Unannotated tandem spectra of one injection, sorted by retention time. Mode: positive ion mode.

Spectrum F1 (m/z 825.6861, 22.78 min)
184.0171	100
764.7491	3
765.6794	20
766.6708	32
796.4263	8
807.7551	25

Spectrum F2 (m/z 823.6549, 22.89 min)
146.9821	9
184.0737	40
185.0774	4
638.5855	9
639.5895	34
640.5923	82
763.5823	29
764.5837	100
823.6573	30

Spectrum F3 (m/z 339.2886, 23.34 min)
81.1100	5
83.1089	3
95.1094	8
97.1002	5
109.1089	5
111.1093	3
121.1080	6
123.0834	3
135.0991	7
149.1168	5
151.1446	2
163.1737	3
165.1575	2
177.1525	3
247.2763	17
265.2310	31
321.3300	3
339.2930	100

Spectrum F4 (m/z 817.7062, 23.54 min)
184.0313	100
185.0325	27
186.0375	9
788.6409	4
799.7722	16

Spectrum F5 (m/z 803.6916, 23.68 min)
184.0720	100
184.9736	17
186.0256	3
784.8010	18
785.7444	8

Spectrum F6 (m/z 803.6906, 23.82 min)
184.0442	100
185.0267	17
186.0222	3
784.6994	14
785.6950	10

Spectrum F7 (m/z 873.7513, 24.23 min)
575.6451	15
599.5246	15
635.4101	33
690.0248	21
690.7009	27
743.4551	14
785.8450	14
792.1924	14
813.8588	15
814.7315	31
815.7856	25
837.7926	28
838.8296	37
844.9035	19
854.9072	49
855.8766	100
856.7687	49
864.5371	23

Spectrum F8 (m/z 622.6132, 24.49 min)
604.6420	100
605.3163	5
622.6111	17

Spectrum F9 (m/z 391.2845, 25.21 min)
71.0858	16
113.1143	34
114.0824	18
148.9689	94
149.9928	50
167.0158	15
168.0250	9
261.1869	11
262.1483	14
279.0915	45
280.1546	91
332.2145	8
356.2480	6
357.1859	7
373.3705	9
374.3152	26
375.2380	29
391.2899	100

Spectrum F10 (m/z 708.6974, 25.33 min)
411.3843	13
523.5040	7
534.4734	5
565.7346	5
578.5117	6
594.5766	6
620.6011	6
623.2871	8
632.7905	42
648.5524	10
649.3420	8
650.6721	100
651.6671	6
663.5087	80
672.5683	15
673.5903	11
690.7391	96
691.6879	31

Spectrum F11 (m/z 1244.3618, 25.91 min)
860.6556	12
895.9097	17
972.9924	12
1082.5923	14
1098.4642	18
1112.3716	36
1114.0820	15
1144.9806	14
1159.9705	30
1168.4761	12
1183.7198	16
1184.4561	78
1185.3254	16
1201.1671	12
1208.1962	30
1213.3229	16
1226.1154	100
1227.1345	85

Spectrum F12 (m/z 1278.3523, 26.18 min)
281.0184	36
282.1151	16
325.0084	11
341.0306	30
342.1078	10
343.0005	10
355.0378	100
356.0484	40
357.0491	34
415.0938	10
429.0765	91
430.0946	48
431.1558	34
503.1037	65
504.1160	32
505.1337	29
1260.1938	9
1261.2490	31

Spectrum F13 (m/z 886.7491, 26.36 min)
575.5167	100
577.5209	4
603.5591	3
613.5188	5
851.7262	12
867.8419	3
869.0721	13
869.7891	75
886.7413	12

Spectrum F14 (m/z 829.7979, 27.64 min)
95.0853	6
109.1011	5
225.2216	10
272.2968	7
523.4728	46
570.5482	100

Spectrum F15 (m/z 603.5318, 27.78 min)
246.3023	11
247.3060	22
264.3162	30
265.3254	100
266.3333	32
319.3462	58
320.3568	61
321.3658	28
322.3332	10
338.3666	10
339.3611	36
340.3686	20
510.5683	15
528.5818	46
529.5597	23
546.6096	50
547.6122	14
584.6067	18

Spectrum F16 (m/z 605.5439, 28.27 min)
266.3218	100
267.2988	21
319.3704	13
320.3855	19
321.3703	29
322.3221	26
323.3143	7
339.3921	29
340.3608	36
341.3624	15
342.3507	7
530.5853	38
531.5516	11
548.6519	11

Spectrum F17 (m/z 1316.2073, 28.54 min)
380.1343	26
601.3634	18
667.2989	20
731.6826	7
857.7089	37
950.7587	18
989.0844	12
1060.5986	28
1154.4812	37
1200.1447	13
1244.7046	8
1247.9569	73
1256.8773	43
1261.5247	20
1263.2358	16
1298.1802	100
1298.9799	22
1314.2240	42

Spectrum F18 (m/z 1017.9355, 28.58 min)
369.3894	100
493.4933	9
565.5319	7
647.6880	26
649.6525	57
729.7160	4
737.8096	3

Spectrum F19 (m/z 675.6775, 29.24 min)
305.2493	82
306.2279	100
307.2375	32
370.3761	5

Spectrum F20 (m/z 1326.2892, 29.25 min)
440.7824	18
560.5724	37
673.9681	39
674.9485	62
675.9475	100
676.9235	15
777.7519	47
987.2159	20
1099.3804	16
1195.8004	15
1267.1635	21
1268.0726	27
1279.2178	27
1284.4918	29
1299.7262	23
1303.0530	28
1309.3230	28
1318.2162	48

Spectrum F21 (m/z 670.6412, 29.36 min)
283.2775	30
284.3545	22
285.2822	8
303.2067	31
311.3021	22
312.2823	19
313.3307	12
369.3611	17
370.3406	26
371.3937	14
397.3361	10
425.3007	18
532.4282	8
610.3770	16
611.3655	11
612.3545	12
652.5957	100
653.4683	38

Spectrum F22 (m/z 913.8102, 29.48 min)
599.6422	6
600.6850	11
605.6546	5
606.7026	12
608.7001	5
627.9057	70
628.7596	100
629.6481	28
630.6489	53
655.6709	6
656.6996	16

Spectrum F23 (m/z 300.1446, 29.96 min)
199.1420	53
200.0834	42
212.2183	8
225.1514	7
226.0247	6
240.1750	25
241.1950	11
244.0944	10
254.2657	16
256.1263	7
257.2144	5
258.1690	11
264.2914	12
265.2140	14
272.2099	8
273.2814	5
282.1058	100
283.1497	98

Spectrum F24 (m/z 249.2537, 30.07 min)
118.1584	28
132.1240	100
231.2076	11

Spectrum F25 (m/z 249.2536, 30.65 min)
118.1266	29
132.1139	100
231.1214	10

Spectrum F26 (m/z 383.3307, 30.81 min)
123.1034	7
137.1500	7
157.1289	11
163.1992	9
239.2529	7
247.2297	12
251.1440	6
253.2062	14
295.1184	13
301.1685	8
309.1391	9
323.2468	24
325.2145	8
327.1381	23
337.2444	7
341.3265	8
365.2892	100
366.1289	8

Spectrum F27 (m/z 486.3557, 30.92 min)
132.1342	50
135.1617	54
165.0433	56
181.9486	50
217.1107	61
260.7750	59
283.2646	100
327.1811	48
351.1801	82

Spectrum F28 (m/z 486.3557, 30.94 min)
301.2063	6
329.3888	4
372.2725	5
397.9920	7
399.3376	100
401.1148	22
412.3327	6
426.2665	19
427.1245	6
428.2193	9
441.2556	5
443.1873	5
444.2172	6
450.0066	8
451.2951	11
468.2340	49
469.2990	56
477.7789	10

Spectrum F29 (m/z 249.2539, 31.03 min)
118.1167	29
132.1433	100
231.1556	10

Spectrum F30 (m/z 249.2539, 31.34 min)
118.1242	30
132.1127	100
231.1351	11

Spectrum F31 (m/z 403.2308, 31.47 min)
283.2892	100
284.2883	29
329.1281	35
343.1649	4
361.2662	3
384.4184	5
385.3281	15
386.2524	4

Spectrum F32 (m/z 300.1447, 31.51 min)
199.0635	30
200.1098	31
211.1371	6
216.1516	4
237.0449	5
239.3041	7
240.1637	14
241.1133	7
241.9976	8
243.2313	6
254.1270	15
255.2314	8
258.2458	8
264.1022	7
265.2427	11
281.3151	5
282.2226	74
283.1518	100

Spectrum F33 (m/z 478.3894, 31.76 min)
347.1656	6
391.3430	9
393.1278	11
415.3289	6
417.4678	10
418.2408	14
419.1890	17
420.2899	11
421.2065	9
432.1829	5
433.3508	7
434.4492	5
437.1586	6
443.1742	13
460.3818	43
461.2783	57
469.4026	6
478.3861	100

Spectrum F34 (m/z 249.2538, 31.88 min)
118.1157	28
132.1132	100
231.1508	10

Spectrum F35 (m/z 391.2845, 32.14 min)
71.0664	15
113.1274	32
114.0991	12
149.0039	87
150.0076	39
167.0544	20
168.0748	8
261.1513	7
262.1797	14
279.1165	42
280.1491	70
307.1541	5
332.0567	11
334.1469	4
357.2453	5
374.2775	21
375.1974	18
391.2883	100

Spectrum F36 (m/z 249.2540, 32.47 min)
118.1403	30
132.1292	100
231.1698	10

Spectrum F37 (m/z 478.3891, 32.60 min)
349.0917	6
361.2435	7
365.2058	7
391.2828	11
393.1159	14
394.2073	9
418.3122	24
419.2699	32
420.1644	14
421.2090	15
433.3690	9
434.2608	8
435.2878	7
442.2471	7
443.2170	27
460.2260	75
461.3413	100
469.4629	12

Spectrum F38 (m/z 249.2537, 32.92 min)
118.1203	26
132.1139	100
231.1336	10

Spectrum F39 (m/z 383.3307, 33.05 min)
123.1244	9
157.1539	9
163.2116	8
239.2253	7
247.2152	12
253.1368	19
267.2073	7
271.3026	10
295.1176	12
301.2743	9
309.2388	8
323.1569	25
325.1943	9
327.0385	24
337.3495	11
347.3568	8
365.2690	100
366.2165	8

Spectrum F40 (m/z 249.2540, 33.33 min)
118.0941	31
132.1192	100
231.0785	11

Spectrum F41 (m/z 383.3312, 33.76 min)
123.0636	8
157.1802	8
163.1547	8
225.2516	6
239.2735	6
243.2289	5
247.2450	11
253.2471	16
271.2062	5
295.1510	13
301.2825	9
309.2998	6
323.1872	25
325.1664	8
327.0715	24
347.2534	6
365.3074	100
366.4077	5

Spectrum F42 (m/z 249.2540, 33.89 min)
118.1521	26
132.1257	100
231.1394	11

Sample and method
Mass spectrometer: LTQ Velos ETD
Sample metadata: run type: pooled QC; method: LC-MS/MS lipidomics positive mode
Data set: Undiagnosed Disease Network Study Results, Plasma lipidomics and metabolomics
